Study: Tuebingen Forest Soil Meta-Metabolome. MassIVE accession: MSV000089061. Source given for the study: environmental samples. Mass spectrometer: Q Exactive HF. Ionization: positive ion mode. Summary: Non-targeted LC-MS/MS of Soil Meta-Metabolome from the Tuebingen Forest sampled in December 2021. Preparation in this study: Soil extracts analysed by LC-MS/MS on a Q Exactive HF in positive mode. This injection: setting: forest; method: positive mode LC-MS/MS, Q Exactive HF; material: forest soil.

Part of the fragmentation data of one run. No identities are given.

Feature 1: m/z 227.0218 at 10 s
mz = np.array([55.055, 57.034, 57.070, 69.070, 81.070, 83.086, 86.097, 95.085, 97.101, 105.070, 107.085, 131.085, 171.080, 211.108])
intensity = np.array([0.45, 0.35, 0.96, 1.00, 0.36, 0.46, 0.50, 0.41, 0.34, 0.39, 0.52, 0.32, 0.39, 0.31])

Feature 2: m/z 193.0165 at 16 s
mz = np.array([57.071, 81.070, 93.070, 95.086, 104.071, 107.086, 109.065, 119.086, 121.065, 121.101, 133.102, 149.060, 167.055, 193.016])
intensity = np.array([0.56, 0.43, 0.65, 0.49, 0.44, 0.89, 0.43, 0.63, 0.42, 0.42, 0.63, 0.64, 1.00, 0.44])

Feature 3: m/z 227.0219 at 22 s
mz = np.array([55.055, 57.034, 57.070, 69.070, 71.086, 83.086, 86.097, 95.086, 97.101, 109.102, 121.101, 145.101, 159.081, 171.080])
intensity = np.array([0.47, 0.42, 1.00, 0.49, 0.40, 0.39, 0.33, 0.27, 0.30, 0.31, 0.26, 0.50, 0.27, 0.39])

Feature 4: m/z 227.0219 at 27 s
mz = np.array([55.055, 57.071, 69.070, 81.070, 83.086, 85.102, 86.097, 109.102, 116.107, 125.868, 145.101, 157.101, 159.118, 171.080])
intensity = np.array([0.62, 0.92, 1.00, 0.37, 0.60, 0.35, 0.39, 0.56, 0.43, 0.32, 0.40, 0.37, 0.44, 0.46])

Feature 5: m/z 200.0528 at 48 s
mz = np.array([57.034, 74.097, 84.960, 102.970, 126.016, 128.951, 143.001, 152.032, 155.975, 161.012, 164.032, 177.956, 194.944, 200.053])
intensity = np.array([0.24, 0.08, 1.00, 0.11, 0.09, 0.06, 0.11, 0.17, 0.07, 0.24, 0.09, 0.06, 0.10, 0.42])

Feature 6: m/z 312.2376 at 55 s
mz = np.array([57.071, 74.097, 75.100, 95.086, 147.080, 171.079, 173.096, 185.096, 187.076, 187.112, 199.111, 227.143, 267.173, 269.190])
intensity = np.array([0.09, 1.00, 0.05, 0.04, 0.07, 0.04, 0.04, 0.08, 0.08, 0.31, 0.05, 0.06, 0.04, 0.06])

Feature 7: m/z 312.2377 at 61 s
mz = np.array([57.071, 74.097, 81.070, 95.086, 109.101, 147.081, 173.096, 185.095, 187.075, 187.112, 199.111, 211.112, 213.128, 269.189])
intensity = np.array([0.10, 1.00, 0.04, 0.04, 0.03, 0.08, 0.04, 0.12, 0.09, 0.28, 0.03, 0.04, 0.05, 0.07])

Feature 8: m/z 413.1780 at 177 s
mz = np.array([57.071, 74.097, 75.100, 89.060, 135.042, 171.062, 219.037, 265.104, 301.125, 413.178])
intensity = np.array([0.09, 1.00, 0.04, 0.04, 0.03, 0.06, 0.04, 0.03, 0.14, 0.26])

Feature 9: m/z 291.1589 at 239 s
mz = np.array([81.070, 93.070, 95.086, 105.070, 107.086, 121.101, 135.081, 145.101, 153.091, 157.101, 159.117, 227.143, 245.152, 291.157])
intensity = np.array([0.40, 0.36, 0.38, 0.28, 0.46, 0.29, 0.33, 0.29, 0.31, 0.28, 0.28, 0.45, 0.43, 1.00])

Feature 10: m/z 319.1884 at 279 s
mz = np.array([81.070, 93.070, 95.086, 105.070, 107.086, 109.101, 119.086, 121.101, 145.101, 147.116, 151.075, 171.117, 301.178, 319.188])
intensity = np.array([0.11, 0.10, 0.10, 0.10, 0.16, 0.10, 0.09, 0.12, 0.10, 0.10, 0.09, 0.09, 0.10, 1.00])

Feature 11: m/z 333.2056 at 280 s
mz = np.array([74.097, 81.070, 93.070, 95.086, 107.086, 109.101, 119.086, 121.101, 133.101, 135.081, 269.189, 287.199, 315.195, 333.204])
intensity = np.array([0.54, 0.67, 0.67, 0.72, 0.87, 0.65, 0.64, 0.99, 0.49, 0.49, 0.74, 0.86, 0.85, 1.00])

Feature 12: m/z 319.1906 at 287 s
mz = np.array([74.097, 81.070, 93.070, 95.086, 107.086, 109.101, 119.086, 121.101, 133.101, 145.101, 159.117, 197.133, 243.138, 319.189])
intensity = np.array([0.51, 0.48, 0.40, 0.49, 0.61, 0.43, 0.41, 0.48, 0.34, 0.36, 0.34, 0.56, 0.51, 1.00])

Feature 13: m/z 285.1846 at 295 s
mz = np.array([81.070, 95.086, 109.101, 131.085, 145.101, 147.080, 157.101, 159.117, 161.060, 171.117, 185.133, 211.112, 239.179, 285.184])
intensity = np.array([0.44, 0.44, 0.47, 0.34, 0.32, 0.85, 0.33, 0.49, 0.38, 0.33, 0.32, 0.43, 0.39, 1.00])

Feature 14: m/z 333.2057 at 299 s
mz = np.array([81.070, 93.070, 95.086, 107.086, 109.101, 119.086, 121.101, 145.101, 147.117, 159.117, 269.189, 287.199, 315.195, 333.204])
intensity = np.array([0.59, 0.55, 0.76, 0.75, 0.65, 0.56, 0.63, 0.58, 0.59, 0.54, 0.65, 0.68, 0.66, 1.00])

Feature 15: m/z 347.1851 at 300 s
mz = np.array([74.097, 93.070, 95.086, 105.070, 107.086, 109.101, 135.080, 243.139, 283.169, 285.184, 289.180, 329.175, 331.189, 347.183])
intensity = np.array([0.36, 0.29, 0.38, 0.30, 0.46, 0.40, 0.30, 0.34, 0.57, 0.46, 0.35, 0.42, 0.34, 1.00])

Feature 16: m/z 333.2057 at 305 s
mz = np.array([81.070, 93.070, 95.086, 107.086, 109.101, 119.086, 121.101, 133.101, 145.101, 147.117, 159.117, 269.189, 315.196, 333.204])
intensity = np.array([0.52, 0.47, 0.66, 0.76, 0.49, 0.46, 0.70, 0.48, 0.53, 0.47, 0.53, 0.71, 0.53, 1.00])

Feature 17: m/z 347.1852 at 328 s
mz = np.array([74.097, 95.086, 107.086, 109.101, 121.101, 159.117, 187.112, 261.148, 283.169, 285.184, 301.179, 303.196, 331.190, 347.182])
intensity = np.array([0.47, 0.40, 0.62, 0.35, 0.37, 0.32, 0.38, 0.36, 0.56, 0.53, 0.70, 0.38, 0.35, 1.00])

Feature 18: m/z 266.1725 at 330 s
mz = np.array([81.070, 93.070, 95.086, 107.086, 119.086, 121.102, 145.101, 171.117, 197.133, 211.112, 217.275, 225.127, 227.143, 266.171])
intensity = np.array([1.00, 0.61, 0.89, 0.79, 0.61, 0.76, 0.63, 0.65, 0.55, 0.64, 0.57, 0.67, 0.82, 0.60])

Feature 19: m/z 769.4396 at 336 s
mz = np.array([74.097, 82.027, 95.050, 95.086, 107.086, 109.065, 125.096, 137.060, 378.203, 396.154, 396.215, 397.162, 397.217, 398.219])
intensity = np.array([0.12, 0.07, 0.03, 0.03, 0.03, 0.03, 0.02, 0.04, 0.02, 0.02, 1.00, 0.03, 0.30, 0.05])

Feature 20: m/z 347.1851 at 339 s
mz = np.array([74.097, 93.070, 95.086, 107.086, 109.101, 121.101, 145.101, 159.117, 171.117, 283.169, 285.185, 301.180, 303.195, 347.182])
intensity = np.array([0.36, 0.28, 0.32, 0.43, 0.48, 0.27, 0.31, 0.34, 0.28, 0.32, 0.40, 0.46, 0.36, 1.00])

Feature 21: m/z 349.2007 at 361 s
mz = np.array([74.097, 81.070, 93.070, 95.086, 107.086, 109.101, 121.101, 135.080, 159.117, 269.190, 285.184, 287.200, 333.206, 349.199])
intensity = np.array([0.92, 0.59, 0.56, 0.70, 1.00, 0.62, 0.75, 0.57, 0.55, 0.78, 0.67, 0.91, 0.78, 0.83])

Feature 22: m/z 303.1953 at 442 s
mz = np.array([69.071, 81.070, 93.070, 95.086, 107.086, 109.102, 119.086, 121.101, 123.117, 133.101, 135.117, 147.117, 287.200, 303.194])
intensity = np.array([0.64, 0.81, 0.52, 1.00, 0.74, 0.83, 0.66, 0.77, 0.51, 0.51, 0.47, 0.49, 0.53, 0.57])

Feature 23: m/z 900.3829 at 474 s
mz = np.array([194.079, 195.063, 280.115, 281.098, 282.102, 299.110, 366.152, 367.135, 452.188, 453.173, 538.225, 539.216, 624.263, 900.381])
intensity = np.array([0.67, 0.70, 0.51, 1.00, 0.15, 0.16, 0.33, 0.56, 0.27, 0.28, 0.20, 0.14, 0.14, 0.57])

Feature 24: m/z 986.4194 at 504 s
mz = np.array([194.079, 195.063, 280.115, 281.098, 282.102, 299.110, 366.152, 367.135, 452.189, 453.173, 538.225, 539.213, 624.262, 986.417])
intensity = np.array([0.55, 0.67, 0.45, 1.00, 0.13, 0.13, 0.27, 0.56, 0.24, 0.31, 0.18, 0.17, 0.15, 0.58])

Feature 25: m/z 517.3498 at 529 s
mz = np.array([74.097, 109.026, 124.050, 137.058, 221.115, 222.122, 235.130, 319.188, 320.191, 333.203, 417.261, 418.264, 419.267, 517.349])
intensity = np.array([0.07, 0.07, 0.06, 0.05, 0.08, 0.06, 0.05, 0.45, 0.10, 0.13, 1.00, 0.29, 0.05, 0.28])

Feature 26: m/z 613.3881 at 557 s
mz = np.array([107.086, 123.117, 133.101, 149.096, 155.085, 195.117, 196.120, 209.133, 211.148, 251.179, 252.182, 253.194, 271.205, 317.211])
intensity = np.array([0.03, 0.06, 0.03, 0.04, 0.03, 1.00, 0.18, 0.03, 0.05, 0.51, 0.12, 0.08, 0.04, 0.06])

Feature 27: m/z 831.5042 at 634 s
mz = np.array([59.050, 67.016, 74.097, 153.088, 211.130, 228.133, 269.171, 601.427, 659.469, 660.473, 717.511, 718.515, 719.518, 831.504])
intensity = np.array([0.06, 0.06, 0.13, 0.09, 0.06, 0.06, 0.04, 0.11, 0.28, 0.12, 1.00, 0.47, 0.11, 0.82])

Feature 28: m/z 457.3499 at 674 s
mz = np.array([50.930, 57.071, 69.071, 71.086, 74.097, 95.086, 191.180, 217.792, 372.269, 373.275, 385.353, 386.286, 387.291, 457.352])
intensity = np.array([0.06, 0.10, 0.06, 0.06, 0.18, 0.08, 0.09, 0.15, 0.26, 0.23, 0.06, 0.08, 0.06, 1.00])

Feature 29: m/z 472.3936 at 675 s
mz = np.array([74.097, 95.086, 109.101, 118.094, 217.851, 303.329, 372.269, 373.273, 386.284, 387.290, 388.298, 400.302, 401.307, 472.394])
intensity = np.array([0.03, 0.01, 0.01, 0.01, 0.03, 0.01, 0.03, 0.01, 0.27, 0.17, 0.04, 0.03, 0.02, 1.00])

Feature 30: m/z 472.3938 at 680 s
mz = np.array([74.097, 118.093, 217.850, 372.267, 373.275, 386.284, 387.289, 388.295, 400.298, 401.304, 402.312, 472.394])
intensity = np.array([0.01, 0.01, 0.02, 0.03, 0.01, 0.30, 0.16, 0.04, 0.03, 0.02, 0.01, 1.00])

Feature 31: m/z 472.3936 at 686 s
mz = np.array([74.097, 118.092, 217.839, 372.268, 373.272, 386.284, 387.289, 388.295, 400.300, 401.306, 402.311, 472.393])
intensity = np.array([0.01, 0.01, 0.01, 0.04, 0.02, 0.32, 0.18, 0.04, 0.03, 0.02, 0.01, 1.00])

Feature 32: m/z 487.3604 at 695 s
mz = np.array([57.071, 71.086, 73.029, 74.097, 81.071, 83.086, 89.060, 303.341, 362.248, 388.263, 402.279, 403.284, 404.293, 487.356])
intensity = np.array([0.06, 0.04, 0.03, 0.10, 0.03, 0.03, 0.03, 0.04, 0.03, 0.04, 0.37, 0.24, 0.05, 1.00])

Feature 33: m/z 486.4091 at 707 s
mz = np.array([54.044, 57.071, 74.097, 95.086, 217.079, 303.328, 362.249, 386.285, 387.289, 400.303, 401.308, 402.276, 403.286, 486.411])
intensity = np.array([0.04, 0.04, 0.11, 0.02, 0.14, 0.02, 0.02, 0.10, 0.09, 0.17, 0.10, 0.16, 0.10, 1.00])

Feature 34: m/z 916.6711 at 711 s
mz = np.array([74.097, 75.100, 81.070, 83.086, 95.086, 107.086, 109.102, 121.102, 133.101, 135.117, 191.179, 216.956, 916.662])
intensity = np.array([1.00, 0.05, 0.04, 0.02, 0.04, 0.03, 0.02, 0.02, 0.03, 0.02, 0.04, 0.11, 0.06])

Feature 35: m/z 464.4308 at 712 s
mz = np.array([57.070, 69.070, 71.086, 74.097, 81.071, 89.060, 89.938, 109.102, 121.101, 133.086, 216.128, 223.846, 303.342])
intensity = np.array([0.12, 0.04, 0.05, 1.00, 0.03, 0.11, 0.02, 0.04, 0.02, 0.04, 0.02, 0.05, 0.02])

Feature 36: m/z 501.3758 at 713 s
mz = np.array([57.071, 62.079, 74.097, 216.993, 217.019, 303.339, 305.161, 501.376])
intensity = np.array([0.05, 0.03, 0.27, 0.20, 0.09, 0.08, 0.04, 1.00])

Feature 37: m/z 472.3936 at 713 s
mz = np.array([57.071, 74.097, 118.094, 191.180, 217.195, 372.271, 373.275, 386.284, 387.290, 388.302, 389.270, 400.301, 401.307, 472.393])
intensity = np.array([0.01, 0.03, 0.01, 0.01, 0.01, 0.03, 0.02, 0.23, 0.17, 0.04, 0.01, 0.01, 0.01, 1.00])

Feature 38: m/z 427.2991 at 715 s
mz = np.array([55.055, 57.070, 69.070, 74.097, 90.977, 158.964, 217.232, 226.952, 272.120, 285.128, 287.143, 288.146, 412.275, 427.299])
intensity = np.array([0.03, 0.05, 0.04, 0.11, 0.92, 0.54, 0.13, 0.22, 0.04, 0.04, 0.35, 0.10, 0.04, 1.00])

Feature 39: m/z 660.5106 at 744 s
mz = np.array([57.071, 74.097, 75.100, 85.065, 89.060, 95.086, 109.101, 136.062, 191.179, 251.046, 307.108, 363.171, 419.234, 495.262])
intensity = np.array([0.15, 1.00, 0.03, 0.02, 0.03, 0.04, 0.02, 0.13, 0.04, 0.08, 0.10, 0.11, 0.04, 0.03])

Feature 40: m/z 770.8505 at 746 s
mz = np.array([57.070, 69.070, 74.097, 90.977, 95.086, 107.086, 109.101, 158.964, 191.179, 226.951, 226.977, 227.954, 294.937, 362.927])
intensity = np.array([0.06, 0.02, 0.21, 0.64, 0.05, 0.03, 0.03, 0.58, 0.05, 1.00, 0.03, 0.04, 0.04, 0.09])

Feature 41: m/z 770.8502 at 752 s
mz = np.array([57.070, 69.071, 74.097, 90.977, 93.070, 95.085, 107.086, 158.964, 191.179, 226.951, 227.955, 294.939, 303.329, 362.926])
intensity = np.array([0.04, 0.02, 0.21, 0.63, 0.03, 0.03, 0.03, 0.58, 0.04, 1.00, 0.04, 0.05, 0.03, 0.09])

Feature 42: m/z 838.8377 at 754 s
mz = np.array([69.070, 74.097, 81.070, 90.977, 95.086, 109.101, 158.964, 191.179, 226.925, 226.951, 227.955, 294.938, 362.925, 430.913])
intensity = np.array([0.05, 0.34, 0.03, 0.46, 0.03, 0.03, 0.47, 0.05, 0.03, 1.00, 0.05, 0.05, 0.20, 0.05])

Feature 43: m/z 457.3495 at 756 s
mz = np.array([57.071, 60.080, 74.097, 78.876, 103.025, 111.013, 121.975, 129.988, 143.879, 184.889, 221.025, 303.312, 303.352, 457.352])
intensity = np.array([0.06, 0.02, 0.23, 0.02, 0.02, 0.02, 0.03, 0.05, 0.03, 0.03, 0.03, 0.05, 0.05, 1.00])

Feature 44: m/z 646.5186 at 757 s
mz = np.array([57.071, 74.097, 81.070, 95.086, 109.101, 121.101, 135.116, 165.127, 191.179, 192.183, 279.231, 289.252, 290.256, 535.334])
intensity = np.array([0.06, 0.24, 0.03, 0.08, 0.05, 0.03, 0.03, 0.03, 1.00, 0.16, 0.03, 0.47, 0.10, 0.07])

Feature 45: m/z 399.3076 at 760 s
mz = np.array([57.071, 62.982, 69.070, 73.029, 74.097, 83.087, 85.998, 90.977, 129.988, 158.964, 197.975, 297.246, 303.326, 399.309])
intensity = np.array([0.06, 0.22, 0.04, 0.06, 0.22, 0.03, 0.09, 0.38, 0.92, 0.07, 0.10, 0.03, 0.06, 1.00])

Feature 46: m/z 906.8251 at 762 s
mz = np.array([74.097, 81.070, 90.977, 95.086, 109.101, 135.116, 158.964, 191.179, 218.268, 226.951, 227.955, 294.938, 362.926, 430.913])
intensity = np.array([0.26, 0.04, 0.43, 0.04, 0.04, 0.03, 0.52, 0.05, 0.06, 1.00, 0.04, 0.05, 0.21, 0.08])

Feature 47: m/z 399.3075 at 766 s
mz = np.array([57.071, 62.982, 71.086, 73.029, 74.097, 85.998, 90.977, 129.988, 158.964, 197.974, 219.820, 252.013, 311.293, 399.309])
intensity = np.array([0.03, 0.24, 0.04, 0.04, 0.20, 0.05, 0.40, 0.94, 0.10, 0.15, 0.09, 0.03, 0.04, 1.00])

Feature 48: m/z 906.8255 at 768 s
mz = np.array([74.097, 81.070, 90.977, 95.086, 105.070, 109.101, 121.101, 158.964, 191.179, 226.951, 227.955, 294.940, 362.925, 430.914])
intensity = np.array([0.25, 0.03, 0.47, 0.03, 0.03, 0.03, 0.03, 0.50, 0.06, 1.00, 0.03, 0.07, 0.21, 0.08])

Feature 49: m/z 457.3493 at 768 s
mz = np.array([57.071, 74.097, 93.928, 184.890, 303.328, 365.254, 457.351])
intensity = np.array([0.06, 0.19, 0.02, 0.04, 0.05, 0.03, 1.00])

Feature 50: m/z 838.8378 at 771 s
mz = np.array([74.097, 81.070, 90.977, 95.086, 158.964, 217.865, 226.951, 226.978, 227.954, 294.939, 362.926, 430.914])
intensity = np.array([0.18, 0.03, 0.50, 0.03, 0.54, 0.07, 1.00, 0.02, 0.06, 0.05, 0.19, 0.06])

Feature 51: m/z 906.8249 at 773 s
mz = np.array([74.097, 81.071, 90.977, 93.070, 95.086, 109.101, 158.964, 191.179, 217.748, 226.951, 227.954, 294.939, 362.926, 430.913])
intensity = np.array([0.23, 0.03, 0.46, 0.03, 0.04, 0.03, 0.52, 0.04, 0.09, 1.00, 0.03, 0.05, 0.21, 0.09])

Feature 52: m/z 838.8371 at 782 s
mz = np.array([74.097, 90.977, 95.086, 158.964, 217.874, 226.924, 226.951, 227.955, 294.938, 362.926, 430.912])
intensity = np.array([0.14, 0.47, 0.02, 0.51, 0.07, 0.02, 1.00, 0.04, 0.06, 0.18, 0.07])

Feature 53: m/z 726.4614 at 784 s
mz = np.array([57.070, 60.045, 74.097, 81.071, 95.086, 162.846, 191.180, 303.323, 345.993, 685.301, 685.435, 686.438, 687.442, 709.591])
intensity = np.array([0.06, 0.03, 0.24, 0.05, 0.04, 0.03, 0.03, 0.03, 0.03, 0.04, 1.00, 0.63, 0.16, 0.03])

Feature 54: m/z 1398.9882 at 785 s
mz = np.array([226.951, 327.078, 383.140, 384.141, 439.203, 440.206, 495.265, 496.269, 551.329, 552.332, 607.390, 608.394, 663.453, 664.458])
intensity = np.array([0.13, 0.16, 0.37, 0.07, 0.63, 0.17, 1.00, 0.30, 0.51, 0.18, 0.54, 0.19, 0.43, 0.24])

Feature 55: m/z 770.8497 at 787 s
mz = np.array([57.070, 74.097, 90.977, 158.964, 226.925, 226.951, 227.954, 294.938, 362.925])
intensity = np.array([0.03, 0.07, 0.63, 0.56, 0.02, 1.00, 0.04, 0.04, 0.11])

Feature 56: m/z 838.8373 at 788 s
mz = np.array([74.097, 81.070, 90.977, 95.086, 158.964, 191.180, 217.870, 226.951, 227.955, 294.939, 362.926, 430.912])
intensity = np.array([0.13, 0.02, 0.45, 0.03, 0.52, 0.02, 0.06, 1.00, 0.05, 0.06, 0.17, 0.04])

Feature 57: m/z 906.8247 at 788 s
mz = np.array([74.097, 81.070, 90.977, 158.964, 191.179, 226.951, 227.954, 294.940, 303.339, 362.926, 430.913])
intensity = np.array([0.18, 0.02, 0.51, 0.53, 0.03, 1.00, 0.03, 0.07, 0.04, 0.24, 0.08])

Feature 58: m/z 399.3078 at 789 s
mz = np.array([57.071, 62.982, 73.029, 74.097, 85.998, 90.977, 119.085, 129.988, 158.964, 197.974, 218.229, 265.962, 303.331, 399.309])
intensity = np.array([0.07, 0.25, 0.06, 0.21, 0.07, 0.46, 0.03, 1.00, 0.12, 0.12, 0.16, 0.04, 0.03, 0.95])

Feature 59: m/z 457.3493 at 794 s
mz = np.array([57.070, 74.097, 90.977, 129.988, 184.890, 216.843, 216.869, 303.322, 457.351])
intensity = np.array([0.03, 0.19, 0.04, 0.03, 0.05, 0.19, 0.06, 0.05, 1.00])

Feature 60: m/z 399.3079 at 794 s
mz = np.array([57.071, 62.982, 73.029, 74.097, 85.102, 85.998, 90.977, 129.988, 158.964, 197.975, 265.961, 303.327, 311.292, 399.309])
intensity = np.array([0.04, 0.27, 0.04, 0.22, 0.03, 0.10, 0.41, 1.00, 0.10, 0.14, 0.04, 0.09, 0.05, 0.93])

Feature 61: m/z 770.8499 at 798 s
mz = np.array([57.070, 74.097, 90.977, 158.964, 226.951, 227.955, 294.938, 362.926])
intensity = np.array([0.02, 0.10, 0.65, 0.56, 1.00, 0.04, 0.03, 0.09])

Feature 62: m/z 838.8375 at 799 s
mz = np.array([74.097, 90.977, 95.086, 158.964, 226.925, 226.951, 227.955, 294.937, 303.314, 362.926, 430.913])
intensity = np.array([0.10, 0.48, 0.03, 0.48, 0.02, 1.00, 0.04, 0.06, 0.02, 0.19, 0.06])

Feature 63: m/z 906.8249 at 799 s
mz = np.array([74.097, 90.977, 95.086, 158.964, 191.179, 217.874, 226.951, 227.954, 294.939, 362.926, 430.913])
intensity = np.array([0.15, 0.42, 0.03, 0.49, 0.04, 0.05, 1.00, 0.04, 0.05, 0.21, 0.07])

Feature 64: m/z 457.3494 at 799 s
mz = np.array([51.056, 57.070, 62.982, 71.086, 74.097, 90.977, 108.863, 129.988, 184.889, 303.317, 303.351, 397.460, 457.352])
intensity = np.array([0.02, 0.04, 0.02, 0.03, 0.20, 0.04, 0.03, 0.03, 0.05, 0.05, 0.03, 0.02, 1.00])

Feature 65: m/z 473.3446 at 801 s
mz = np.array([57.070, 64.978, 74.097, 78.035, 90.977, 95.086, 108.069, 135.003, 176.191, 217.190, 303.319, 303.353, 473.344])
intensity = np.array([0.04, 0.04, 0.18, 0.02, 0.03, 0.03, 0.03, 0.07, 0.02, 0.19, 0.04, 0.03, 1.00])

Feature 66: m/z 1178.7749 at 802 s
mz = np.array([90.977, 93.070, 95.086, 109.101, 135.116, 158.964, 191.178, 226.951, 227.954, 294.940, 362.926, 430.913, 498.897, 566.884])
intensity = np.array([0.24, 0.04, 0.05, 0.03, 0.03, 0.38, 0.04, 1.00, 0.03, 0.04, 0.27, 0.26, 0.06, 0.03])

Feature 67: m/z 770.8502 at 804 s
mz = np.array([74.097, 90.977, 158.964, 226.951, 227.954, 294.939, 362.926])
intensity = np.array([0.08, 0.57, 0.53, 1.00, 0.03, 0.04, 0.11])

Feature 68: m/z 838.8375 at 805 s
mz = np.array([74.097, 81.070, 90.977, 109.101, 158.964, 226.951, 226.973, 227.955, 294.939, 303.328, 362.926, 430.916])
intensity = np.array([0.10, 0.02, 0.50, 0.02, 0.49, 1.00, 0.02, 0.05, 0.06, 0.03, 0.16, 0.05])

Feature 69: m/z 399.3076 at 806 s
mz = np.array([55.055, 57.071, 62.982, 71.006, 73.029, 74.097, 85.998, 90.977, 129.988, 158.964, 197.975, 303.316, 303.349, 399.309])
intensity = np.array([0.02, 0.03, 0.23, 0.02, 0.06, 0.15, 0.08, 0.39, 1.00, 0.09, 0.12, 0.05, 0.04, 0.75])

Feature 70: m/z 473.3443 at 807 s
mz = np.array([52.956, 53.914, 57.070, 64.978, 74.097, 135.003, 316.958, 473.345])
intensity = np.array([0.03, 0.03, 0.03, 0.06, 0.22, 0.11, 0.03, 1.00])

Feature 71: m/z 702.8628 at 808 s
mz = np.array([74.097, 89.060, 90.977, 133.086, 158.964, 164.093, 226.951, 227.955, 294.938, 362.926])
intensity = np.array([0.04, 0.05, 0.74, 0.02, 0.63, 0.04, 1.00, 0.04, 0.03, 0.05])

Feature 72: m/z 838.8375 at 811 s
mz = np.array([74.097, 90.977, 158.964, 226.951, 227.954, 294.939, 303.329, 362.926, 430.910])
intensity = np.array([0.08, 0.48, 0.51, 1.00, 0.03, 0.05, 0.03, 0.18, 0.05])

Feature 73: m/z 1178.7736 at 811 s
mz = np.array([90.977, 95.086, 107.086, 119.086, 147.117, 158.964, 191.179, 226.924, 226.951, 294.939, 362.926, 430.913, 498.895, 1065.701])
intensity = np.array([0.29, 0.06, 0.04, 0.03, 0.04, 0.35, 0.04, 0.03, 1.00, 0.05, 0.23, 0.29, 0.04, 0.05])

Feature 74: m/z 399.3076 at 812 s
mz = np.array([57.071, 62.982, 64.978, 73.029, 74.097, 85.998, 90.977, 129.988, 158.964, 197.975, 216.847, 265.963, 303.316, 399.309])
intensity = np.array([0.02, 0.21, 0.03, 0.05, 0.12, 0.07, 0.38, 1.00, 0.07, 0.10, 0.22, 0.03, 0.05, 0.71])

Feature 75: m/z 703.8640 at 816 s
mz = np.array([80.948, 82.946, 90.977, 91.981, 158.964, 159.967, 216.922, 220.935, 226.951, 227.955, 228.956, 288.922, 296.866, 362.925])
intensity = np.array([0.12, 0.05, 1.00, 0.05, 0.54, 0.07, 0.06, 0.06, 0.86, 0.21, 0.10, 0.07, 0.04, 0.03])

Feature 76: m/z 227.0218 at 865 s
mz = np.array([55.055, 57.070, 67.055, 69.070, 71.086, 83.086, 86.097, 95.086, 113.963, 131.974, 147.080, 171.080, 185.133, 227.020])
intensity = np.array([0.66, 0.84, 0.53, 1.00, 0.60, 0.53, 0.53, 0.64, 0.80, 0.59, 0.59, 0.61, 0.56, 0.92])

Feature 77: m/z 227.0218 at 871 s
mz = np.array([55.055, 57.070, 69.070, 83.086, 86.096, 93.070, 95.086, 113.963, 131.974, 147.080, 159.080, 210.990, 222.934, 227.020])
intensity = np.array([0.58, 0.83, 0.82, 0.64, 0.54, 0.48, 0.47, 0.99, 0.62, 0.47, 0.51, 0.51, 0.73, 1.00])

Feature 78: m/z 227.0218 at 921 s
mz = np.array([55.055, 57.070, 69.070, 83.086, 95.086, 97.102, 105.070, 107.086, 109.101, 145.101, 147.080, 157.101, 171.080, 171.116])
intensity = np.array([0.55, 0.91, 1.00, 0.79, 0.44, 0.46, 0.39, 0.48, 0.49, 0.51, 0.51, 0.41, 0.80, 0.48])

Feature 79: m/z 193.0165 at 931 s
mz = np.array([81.070, 93.071, 95.086, 105.070, 107.086, 109.101, 133.101, 135.080, 135.117, 147.117, 149.059, 149.096, 167.055, 193.016])
intensity = np.array([0.66, 0.68, 0.64, 0.56, 0.76, 0.60, 0.59, 0.51, 0.62, 0.69, 0.60, 0.66, 1.00, 0.57])

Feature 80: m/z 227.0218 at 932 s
mz = np.array([55.055, 57.070, 69.070, 71.086, 86.096, 95.086, 105.071, 143.085, 145.100, 159.081, 171.080, 173.132, 185.132, 220.847])
intensity = np.array([0.85, 0.83, 1.00, 0.42, 0.43, 0.68, 0.43, 0.40, 0.43, 0.42, 0.79, 0.52, 0.44, 0.84])

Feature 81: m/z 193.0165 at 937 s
mz = np.array([57.070, 81.070, 93.070, 95.086, 104.071, 107.086, 109.101, 119.085, 121.101, 133.100, 135.080, 149.059, 167.055, 193.016])
intensity = np.array([0.61, 0.70, 1.00, 0.83, 0.49, 0.69, 0.69, 0.71, 0.85, 0.56, 0.59, 0.52, 0.91, 0.51])

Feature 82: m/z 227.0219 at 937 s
mz = np.array([55.055, 57.034, 57.071, 69.071, 72.045, 81.070, 83.086, 86.097, 119.086, 157.100, 159.080, 159.117, 171.080, 185.096])
intensity = np.array([0.59, 0.35, 0.99, 1.00, 0.34, 0.50, 0.61, 0.36, 0.38, 0.42, 0.52, 0.34, 0.39, 0.44])

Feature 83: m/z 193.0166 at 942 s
mz = np.array([57.070, 93.070, 95.086, 104.071, 107.086, 119.086, 121.101, 133.101, 135.080, 135.117, 147.117, 149.045, 167.055, 193.017])
intensity = np.array([0.69, 1.00, 0.65, 0.78, 0.82, 0.67, 0.97, 0.66, 0.76, 0.64, 0.79, 0.73, 0.93, 0.63])

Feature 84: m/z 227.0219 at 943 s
mz = np.array([55.055, 57.070, 67.055, 69.070, 71.086, 81.070, 83.086, 86.097, 95.086, 109.101, 145.101, 147.080, 171.080, 211.109])
intensity = np.array([0.87, 0.93, 0.45, 1.00, 0.45, 0.51, 0.49, 0.45, 0.43, 0.55, 0.59, 0.55, 0.57, 0.44])

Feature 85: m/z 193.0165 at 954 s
mz = np.array([57.070, 69.070, 81.070, 93.070, 104.071, 107.085, 119.085, 121.101, 135.080, 135.116, 147.116, 149.096, 167.055, 193.017])
intensity = np.array([0.63, 0.57, 0.67, 0.71, 0.87, 0.93, 0.74, 0.65, 0.77, 0.95, 0.81, 0.66, 1.00, 0.75])
